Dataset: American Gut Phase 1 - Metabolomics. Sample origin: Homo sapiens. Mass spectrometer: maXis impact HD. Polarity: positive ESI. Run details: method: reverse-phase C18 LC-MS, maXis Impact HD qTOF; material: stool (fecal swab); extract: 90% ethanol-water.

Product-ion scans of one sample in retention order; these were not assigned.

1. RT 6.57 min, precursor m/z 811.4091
Large [above 15% of base peak]: 811.407, 809.434, 751.391, 691.367 | Small [below 15%]: 809.541, 809.376, 807.796, 807.470, 752.389, 692.350, 689.386, 632.355, 631.344, 572.341, 571.323, 547.830, 511.310, 451.292, 391.259, 311.262, 309.251, 295.680, 291.235, 271.251, 204.086, 184.073, 175.143, 129.071

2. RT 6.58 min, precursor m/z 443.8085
Large [above 15% of base peak]: 441.319, 435.788, 435.294, 419.220, 352.202, 351.690, 351.192, 349.224, 340.711, 294.213, 254.151, 232.123, 210.120, 189.111, 188.103, 177.114, 169.192, 168.109, 166.091, 153.086, 151.113, 140.955, 133.087, 131.075, 117.092, 89.059, 85.101, 80.047

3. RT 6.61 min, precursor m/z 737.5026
Large [above 15% of base peak]: 737.504 | Small [below 15%]: 735.664, 735.570, 735.441, 734.557, 734.450, 733.556, 717.537, 678.359, 557.313, 499.762, 497.281, 221.140, 199.121, 184.073, 177.112, 166.930, 155.096, 133.085, 131.071, 89.058

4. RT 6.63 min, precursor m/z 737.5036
Large [above 15% of base peak]: 737.504 | Small [below 15%]: 735.429, 734.560, 733.622, 733.533, 689.454, 677.366, 632.964, 617.325, 558.971, 558.302, 552.552, 484.268, 437.263, 408.250, 377.240, 315.205, 305.260, 264.938, 214.226, 201.169, 199.150, 192.132, 184.074, 177.112, 173.113, 133.087, 89.059

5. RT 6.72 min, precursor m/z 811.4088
Large [above 15% of base peak]: 811.411, 809.437, 571.327, 184.075 | Small [below 15%]: 786.770, 753.393, 752.400, 751.397, 749.383, 725.387, 692.371, 691.368, 632.336, 631.338, 511.292, 463.257, 452.292, 396.313, 369.279, 351.262, 285.166, 256.160, 224.158, 223.770, 179.085, 176.150, 133.100, 89.060

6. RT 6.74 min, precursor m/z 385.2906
Large [above 15% of base peak]: 385.291 | Small [below 15%]: 382.994, 370.388, 368.379, 367.358, 365.843, 341.192, 338.377, 265.217, 227.127, 223.880, 171.053, 145.132, 137.073, 123.079, 115.086, 87.052, 83.082

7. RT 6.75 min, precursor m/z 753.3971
Large [above 15% of base peak]: 753.401, 751.514, 751.432, 693.390, 513.318 | Small [below 15%]: 751.580, 751.217, 750.411, 719.440, 702.897, 694.396, 654.340, 634.351, 633.359, 631.381, 572.530, 571.363, 453.333, 453.296, 335.696, 322.249, 317.702, 311.268, 184.072, 177.112, 103.042, 89.057, 87.044

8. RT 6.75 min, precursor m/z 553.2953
Large [above 15% of base peak]: 553.302, 493.272, 177.116 | Small [below 15%]: 551.331, 535.339, 524.299, 507.307, 504.303, 494.296, 455.188, 434.259, 433.252, 283.260, 281.689, 267.160, 266.143, 265.196, 265.015, 231.215, 191.138, 189.160, 176.068, 167.143, 164.108, 163.113, 119.084, 84.082, 83.084

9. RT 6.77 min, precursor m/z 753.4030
Large [above 15% of base peak]: 753.403, 751.517, 751.439, 693.386, 573.344, 513.313 | Small [below 15%]: 751.361, 715.892, 710.110, 694.382, 691.400, 634.377, 633.386, 631.389, 574.364, 514.316, 464.212, 454.294, 453.291, 418.239, 412.049, 331.165, 221.141, 221.069, 215.183, 177.113, 133.085, 87.043

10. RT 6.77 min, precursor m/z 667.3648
Large [above 15% of base peak]: 667.360, 665.387, 664.466, 663.471, 608.349, 607.349, 547.334, 427.275 | Small [below 15%]: 665.468, 647.654, 646.033, 582.225, 548.323, 545.342, 523.964, 501.737, 487.272, 449.251, 347.209, 314.228, 302.182, 291.230, 229.205, 201.163, 188.007, 184.073, 178.118, 117.088

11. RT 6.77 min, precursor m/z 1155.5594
Large [above 15% of base peak]: 1155.557, 1153.579, 1096.531, 856.453 | Small [below 15%]: 1095.518, 1093.559, 1048.698, 1036.519, 1035.492, 1033.527, 1028.612, 1001.172, 977.491, 975.493, 916.450, 913.481, 801.368, 471.364, 373.313, 365.184, 276.216, 269.192, 261.162, 221.131, 175.148, 171.120, 155.078, 128.062

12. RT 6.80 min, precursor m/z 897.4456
Large [above 15% of base peak]: 897.448, 895.449, 837.425, 777.400, 657.370 | Small [below 15%]: 895.551, 894.918, 839.437, 838.441, 779.393, 778.410, 717.369, 708.372, 656.302, 621.354, 599.413, 598.320, 545.443, 538.329, 537.325, 298.190, 203.185, 199.157, 189.128, 173.133, 133.092, 117.071, 109.102

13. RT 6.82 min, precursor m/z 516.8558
Large [above 15% of base peak]: 516.855, 509.346, 508.343, 506.374, 505.868, 417.752, 417.242, 345.245, 333.190, 323.233, 301.212, 298.165, 265.173, 254.146, 232.128, 221.135, 210.116, 199.125, 188.103, 177.112, 166.092, 146.094, 144.073, 141.161, 133.088, 117.090, 97.099, 89.059

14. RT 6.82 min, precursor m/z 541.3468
Large [above 15% of base peak]: 541.349, 530.355 | Small [below 15%]: 539.311, 539.070, 538.874, 530.854, 521.206, 497.271, 471.330, 463.175, 440.276, 439.253, 377.194, 338.165, 320.184, 301.221, 289.159, 287.173, 232.132, 211.130, 189.107, 177.109, 166.073, 135.100, 133.084, 125.134, 89.056, 82.073

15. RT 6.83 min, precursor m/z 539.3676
Large [above 15% of base peak]: 539.368, 537.310, 530.857, 530.384, 530.360, 528.377, 497.261, 439.758, 345.252, 283.179, 271.264, 250.807, 221.137, 177.114, 144.077, 133.085, 123.037, 117.095, 89.058, 87.046 | Small [below 15%]: 529.844, 415.258, 360.329, 317.863, 286.693, 254.134, 188.104, 99.117

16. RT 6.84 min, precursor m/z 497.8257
Large [above 15% of base peak]: 497.824, 496.288, 495.289, 395.729, 395.227, 177.113, 133.085, 89.061 | Small [below 15%]: 495.450, 487.322, 486.836, 486.328, 435.266, 375.257, 333.193, 289.162, 276.153, 254.139, 232.129, 221.139, 210.116, 188.105, 166.090, 155.101, 146.095, 134.086, 95.084, 83.086

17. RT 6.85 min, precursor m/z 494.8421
Large [above 15% of base peak]: 493.310, 492.776, 486.832, 486.330, 483.847, 475.302, 435.270, 395.733, 375.247, 333.183, 315.214, 298.156, 254.142, 233.223, 232.131, 177.110, 166.092, 133.086, 124.079, 89.059, 80.056 | Small [below 15%]: 345.245, 315.293, 284.184, 257.190, 227.236, 199.128, 85.099

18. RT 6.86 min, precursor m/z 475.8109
Large [above 15% of base peak]: 475.811, 166.093, 89.059 | Small [below 15%]: 473.317, 464.813, 464.308, 419.235, 377.213, 373.704, 373.215, 364.173, 363.171, 333.187, 317.113, 301.226, 251.047, 243.153, 210.115, 188.102, 177.113, 155.099, 144.086, 133.083, 117.090, 98.983, 85.094, 84.912, 80.053

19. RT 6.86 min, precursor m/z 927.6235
Large [above 15% of base peak]: 927.621, 925.481 | Small [below 15%]: 926.068, 925.349, 924.667, 924.502, 924.449, 923.666, 923.492, 866.458, 865.460, 805.435, 748.306, 745.422, 685.397, 625.381, 566.359, 505.330, 504.363, 315.282, 259.180, 251.176, 183.117, 173.130, 153.124, 133.086, 131.068, 117.092

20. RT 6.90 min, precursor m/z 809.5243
Large [above 15% of base peak]: 809.525 | Small [below 15%]: 807.856, 807.554, 807.452, 806.582, 805.571, 754.526, 752.527, 751.600, 751.509, 751.411, 631.380, 550.498, 477.247, 403.739, 314.091, 295.156, 265.169, 263.036, 235.116, 222.152, 199.151, 184.073, 171.118, 166.094, 157.090, 133.083, 79.055

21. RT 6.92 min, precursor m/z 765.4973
Large [above 15% of base peak]: 765.498 | Small [below 15%]: 763.552, 762.561, 762.204, 761.796, 761.591, 761.524, 756.778, 738.469, 737.413, 708.489, 707.493, 706.447, 680.448, 646.354, 645.362, 585.346, 525.322, 520.267, 448.303, 208.119, 195.118, 185.082, 184.073, 177.053, 159.117, 133.088, 89.062

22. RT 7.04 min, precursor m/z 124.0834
Large [above 15% of base peak]: 124.086 | Small [below 15%]: 83.058

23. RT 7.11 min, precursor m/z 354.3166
Large [above 15% of base peak]: 354.318, 349.301, 332.311, 331.302, 313.290, 147.086, 131.088, 81.071, 77.003, 75.026 | Small [below 15%]: 352.315, 333.290, 321.283, 296.280, 266.165, 230.135, 195.122, 173.105, 149.092, 132.085, 117.073, 113.075, 111.119, 111.055, 107.052, 99.062, 97.047, 80.944

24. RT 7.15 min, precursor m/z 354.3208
Large [above 15% of base peak]: 354.316, 338.342, 331.304, 313.297, 131.087, 77.005, 75.028 | Small [below 15%]: 349.306, 335.270, 333.301, 332.301, 330.903, 311.175, 303.309, 298.133, 265.227, 205.128, 166.932, 148.091, 129.075, 127.090, 117.069, 113.080, 111.079, 99.059, 97.099, 91.053, 85.103

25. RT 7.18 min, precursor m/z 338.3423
Large [above 15% of base peak]: 338.339, 303.305 | Small [below 15%]: 336.359, 322.323, 321.321, 321.289, 316.140, 310.112, 254.176, 237.219, 236.029, 225.060, 223.201, 212.199, 209.235, 206.198, 191.075, 184.073, 153.128, 151.090, 143.109, 141.035, 124.120, 122.035, 121.065, 111.115, 100.075

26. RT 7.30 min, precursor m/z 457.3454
Large [above 15% of base peak]: 457.349, 455.308 | Small [below 15%]: 455.390, 443.396, 440.375, 420.416, 394.389, 333.189, 299.982, 288.056, 285.239, 251.275, 161.102, 133.089, 111.068, 99.081, 89.057

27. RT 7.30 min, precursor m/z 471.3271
Large [above 15% of base peak]: 471.329 | Small [below 15%]: 469.399, 468.817, 468.437, 455.329, 438.223, 426.431, 423.429, 414.385, 410.396, 408.421, 388.392, 386.381, 353.276, 351.245, 349.309, 308.978, 297.241, 291.217, 291.183, 287.111, 235.973, 194.944, 191.178, 190.111, 179.178, 161.056, 132.064

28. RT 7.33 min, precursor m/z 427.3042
Large [above 15% of base peak]: 427.305, 120.079 | Small [below 15%]: 425.430, 425.373, 425.335, 425.260, 425.223, 425.140, 424.976, 410.385, 381.327, 354.331, 346.763, 263.239, 191.145, 181.059, 166.085, 137.009, 132.074, 93.073

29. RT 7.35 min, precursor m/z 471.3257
Large [above 15% of base peak]: 471.330 | Small [below 15%]: 469.411, 469.270, 469.201, 468.428, 468.378, 454.431, 453.452, 450.810, 450.422, 429.000, 427.271, 427.177, 411.086, 380.424, 364.396, 335.170, 309.142, 242.057, 234.176, 227.199, 171.114, 138.131, 132.068, 118.084, 117.092, 90.056

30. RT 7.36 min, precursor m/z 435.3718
Large [above 15% of base peak]: 239.149, 133.088, 98.983, 89.061 | Small [below 15%]: 435.369, 433.416, 430.288, 416.426, 392.202, 378.279, 377.271, 376.275, 365.365, 364.401, 364.358, 362.345, 340.306, 294.245, 287.137, 268.179, 240.153, 221.141, 212.989, 195.124, 140.979, 116.993, 99.988, 85.100

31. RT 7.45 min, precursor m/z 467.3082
Large [above 15% of base peak]: 467.308, 465.441, 351.202, 133.087 | Small [below 15%]: 464.439, 464.378, 456.822, 449.845, 437.238, 422.348, 400.108, 387.385, 340.713, 315.735, 313.274, 299.292, 210.117, 209.020, 199.125, 188.105, 177.109, 166.092, 155.100, 144.073, 117.093, 102.068, 95.979, 89.061

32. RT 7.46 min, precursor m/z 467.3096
Large [above 15% of base peak]: 467.311, 89.059 | Small [below 15%]: 465.441, 464.834, 457.315, 456.320, 452.449, 389.399, 351.703, 351.199, 315.242, 276.151, 232.132, 221.140, 210.120, 199.130, 198.130, 188.104, 178.113, 177.112, 166.092, 160.090, 144.075, 133.085, 124.081, 117.084, 97.099, 85.105

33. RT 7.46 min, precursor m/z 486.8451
Large [above 15% of base peak]: 486.838, 485.336, 484.462, 484.423, 481.252, 478.829, 478.326, 469.438, 399.272, 373.713, 373.219, 333.180, 316.234, 300.796, 254.139, 234.997, 232.127, 218.108, 210.118, 188.101, 133.088, 127.034, 124.079, 111.113, 99.113, 89.058, 85.101, 84.088

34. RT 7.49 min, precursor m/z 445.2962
Large [above 15% of base peak]: 445.298, 133.084 | Small [below 15%]: 443.457, 443.338, 443.289, 442.799, 442.412, 435.722, 434.301, 425.411, 424.413, 398.258, 378.301, 340.713, 339.117, 318.198, 298.173, 232.129, 199.126, 192.103, 177.112, 167.076, 155.095, 124.083, 116.068, 110.105, 97.101, 89.057

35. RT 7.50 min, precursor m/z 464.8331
Large [above 15% of base peak]: 462.500, 447.377, 427.358, 424.158, 351.210, 315.242, 257.218, 245.113, 227.049, 225.069, 221.138, 206.204, 189.142, 188.071, 184.204, 178.110, 152.131, 144.079, 141.163, 134.014, 133.085, 117.091, 111.094, 111.073, 109.074, 99.079, 89.061, 85.100

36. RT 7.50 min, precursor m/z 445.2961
Large [above 15% of base peak]: 445.296, 133.083 | Small [below 15%]: 443.353, 443.323, 442.464, 424.390, 424.233, 423.212, 399.836, 354.176, 347.314, 340.718, 327.120, 302.822, 261.257, 249.264, 239.157, 237.161, 188.098, 181.954, 171.111, 166.087, 144.076, 124.080, 108.073, 89.064, 86.097, 81.072

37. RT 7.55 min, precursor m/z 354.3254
Large [above 15% of base peak]: 354.322, 332.304, 331.304, 313.292, 131.088 | Small [below 15%]: 338.341, 333.296, 295.278, 251.284, 215.181, 161.099, 147.083, 142.108, 121.103, 118.071, 113.077, 111.114, 111.059, 103.056, 101.059, 101.042, 97.099, 95.015, 86.101, 85.100, 80.021, 77.005, 75.026

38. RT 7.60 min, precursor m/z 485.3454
Large [above 15% of base peak]: 485.348 | Small [below 15%]: 483.425, 482.523, 482.439, 469.443, 468.434, 467.463, 466.383, 440.451, 429.379, 406.761, 394.438, 341.214, 315.268, 311.299, 270.287, 266.273, 264.273, 233.228, 203.179, 185.117, 132.064, 117.093, 109.099, 100.075, 98.095, 86.059, 79.048

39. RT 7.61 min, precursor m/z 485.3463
Large [above 15% of base peak]: 485.345 | Small [below 15%]: 483.426, 482.568, 482.417, 482.348, 482.269, 469.438, 469.352, 468.435, 465.431, 439.310, 427.332, 413.393, 396.433, 394.447, 357.107, 300.130, 283.181, 200.202, 175.129, 171.012, 109.103, 83.084

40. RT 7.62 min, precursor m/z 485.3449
Large [above 15% of base peak]: 485.344 | Small [below 15%]: 482.466, 482.430, 468.441, 466.383, 449.269, 438.424, 428.311, 423.212, 419.323, 416.345, 370.741, 363.188, 323.204, 306.936, 283.177, 265.191, 264.268, 255.232, 227.197, 221.138, 200.198, 200.076, 124.998, 117.085, 102.055, 86.057, 85.028

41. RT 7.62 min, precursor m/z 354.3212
Large [above 15% of base peak]: 354.318, 332.307, 331.303, 313.295, 295.285, 147.081, 131.089, 129.067, 95.017, 77.005 | Small [below 15%]: 350.337, 349.320, 338.357, 336.295, 331.656, 331.233, 314.288, 294.302, 270.117, 139.150, 117.072, 111.058, 107.050, 97.052, 95.089, 89.043, 85.102, 79.019

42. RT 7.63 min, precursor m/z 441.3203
Large [above 15% of base peak]: 441.322 | Small [below 15%]: 439.426, 439.332, 439.233, 425.412, 425.317, 424.415, 408.364, 407.436, 405.325, 405.192, 387.328, 384.888, 383.305, 366.366, 344.272, 278.087, 260.209, 255.224, 239.165, 237.873, 204.793, 203.166, 184.888, 130.085, 129.961, 107.082, 95.084

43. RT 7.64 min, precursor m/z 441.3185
Large [above 15% of base peak]: 441.315 | Small [below 15%]: 439.343, 439.075, 438.383, 436.350, 425.297, 424.415, 423.717, 422.220, 413.410, 406.423, 402.956, 402.740, 371.105, 359.815, 343.274, 287.115, 283.022, 268.304, 261.251, 257.190, 255.224, 212.244, 171.111, 162.904, 151.066, 119.085, 116.072

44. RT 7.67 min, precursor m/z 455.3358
Large [above 15% of base peak]: 455.333, 452.427 | Small [below 15%]: 453.419, 453.384, 453.315, 453.278, 450.366, 443.856, 440.402, 438.438, 408.316, 351.162, 314.084, 284.268, 270.232, 259.070, 255.239, 228.058, 203.074, 195.971, 194.082, 187.091, 180.134, 161.078, 154.072, 129.065, 98.988

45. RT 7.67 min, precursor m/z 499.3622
Large [above 15% of base peak]: 499.359 | Small [below 15%]: 497.434, 497.274, 496.478, 496.424, 481.468, 463.404, 457.340, 331.216, 327.299, 314.827, 307.263, 282.271, 243.189, 199.123, 191.091, 186.144, 177.122, 175.149, 165.113, 147.116, 135.117, 133.083, 101.093, 96.088, 89.059, 84.079, 81.069

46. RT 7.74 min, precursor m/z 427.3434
Large [above 15% of base peak]: 427.341 | Small [below 15%]: 425.496, 425.372, 425.209, 377.304, 336.322, 232.174, 197.145, 156.175, 144.083

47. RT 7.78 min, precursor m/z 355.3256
Large [above 15% of base peak]: 332.308, 331.303, 313.296 | Small [below 15%]: 355.328, 349.928, 349.309, 338.274, 329.291, 314.290, 282.172, 259.090, 254.296, 251.265, 217.193, 193.190, 157.071, 149.098, 141.159, 135.080, 131.088, 127.149, 117.075, 101.046, 97.102, 97.045, 93.036, 85.100, 75.027

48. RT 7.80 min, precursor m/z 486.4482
Large [above 15% of base peak]: 486.453, 132.059, 86.059 | Small [below 15%]: 484.484, 469.454, 469.362, 468.447, 466.418, 450.435, 440.458, 438.317, 433.260, 405.268, 395.448, 379.425, 366.870, 337.188, 303.138, 291.276, 256.232, 239.109, 215.093, 214.151, 178.885, 133.108, 125.068, 97.100, 95.088

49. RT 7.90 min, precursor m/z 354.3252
Large [above 15% of base peak]: 332.301, 331.303, 313.294, 117.073, 77.004 | Small [below 15%]: 352.823, 352.309, 349.310, 338.345, 337.801, 327.914, 293.163, 282.320, 230.869, 186.773, 145.095, 140.099, 139.142, 137.130, 136.087, 131.089, 125.134, 114.080, 101.042, 91.088, 85.103, 81.069, 79.022

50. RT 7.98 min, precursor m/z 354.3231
Large [above 15% of base peak]: 354.325, 332.306, 331.306, 313.295, 101.045, 95.015 | Small [below 15%]: 352.391, 349.307, 340.840, 338.343, 334.306, 333.312, 312.165, 311.273, 296.278, 293.276, 251.086, 197.183, 149.041, 148.087, 135.084, 131.083, 117.071, 111.118, 87.043, 85.104, 79.020, 77.003

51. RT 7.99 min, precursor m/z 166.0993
Large [above 15% of base peak]: 166.098, 124.086 | Small [below 15%]: 148.164, 148.084, 147.038, 125.077, 108.041, 84.043
